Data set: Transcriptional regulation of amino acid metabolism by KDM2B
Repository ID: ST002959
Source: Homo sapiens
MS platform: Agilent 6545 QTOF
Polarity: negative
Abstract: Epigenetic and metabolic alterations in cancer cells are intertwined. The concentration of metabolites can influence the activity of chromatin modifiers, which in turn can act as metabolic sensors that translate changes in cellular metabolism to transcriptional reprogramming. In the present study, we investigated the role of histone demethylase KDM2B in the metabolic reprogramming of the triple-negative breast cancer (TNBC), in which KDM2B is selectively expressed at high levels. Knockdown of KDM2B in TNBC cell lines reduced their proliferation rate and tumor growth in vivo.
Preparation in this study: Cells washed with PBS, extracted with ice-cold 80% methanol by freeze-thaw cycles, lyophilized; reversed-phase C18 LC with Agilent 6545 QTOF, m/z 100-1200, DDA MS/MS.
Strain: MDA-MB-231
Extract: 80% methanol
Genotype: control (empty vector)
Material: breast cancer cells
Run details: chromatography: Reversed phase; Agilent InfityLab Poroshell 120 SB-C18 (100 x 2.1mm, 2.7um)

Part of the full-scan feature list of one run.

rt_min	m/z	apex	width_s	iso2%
16.19	317.1868	1.2e5	4	-
16.20	371.2437	6.7e4	5	-
16.20	229.1807	5.0e4	4	-
16.20	255.1966	3.9e4	4	-
16.24	415.3189	3.5e5	4	-
16.24	313.1577	7.2e4	12	-
16.25	427.0992	1.8e5	5	-
16.25	287.2232	1.5e5	6	-
16.25	473.1043	5.3e4	4	-
16.26	129.0545	4.8e4	5	-
16.27	247.0280	2.3e5	229	-
16.27	160.9753	4.1e4	6	-
16.27	146.0110	4.0e4	8	-
16.27	191.9316	3.7e4	126	-
16.28	206.0166	9.6e4	14	-
16.28	277.1920	4.2e4	17	-
16.28	315.0279	3.7e4	43	-
16.29	273.1273	3.7e4	5	-
16.31	517.1289	5.6e4	7	-
16.32	269.2125	1.8e5	5	-
16.34	512.2995	1.8e5	5	-
16.34	129.0199	4.9e4	17	-
16.35	397.1385	8.8e4	7	-
16.37	385.0111	4.0e4	26	-
16.38	305.1761	5.6e4	7	-
16.38	451.0382	4.2e4	30	-
16.39	206.0499	1.0e5	6	-
16.39	103.0231	8.4e4	5	-
16.45	271.2280	2.5e5	4	-
16.45	129.0545	4.5e4	4	-
16.45	501.0368	4.2e4	16	-
16.48	311.2232	1.3e5	4	-
16.49	206.0167	1.0e5	5	-
16.49	146.0111	4.1e4	9	-
16.51	269.2125	3.4e5	4	-
16.51	315.2175	4.3e4	3	-
16.53	255.1963	9.0e4	4	-
16.53	483.1084	6.7e4	5	-
16.53	283.2276	5.0e4	6	-
16.53	299.2226	1.8e5	4	-
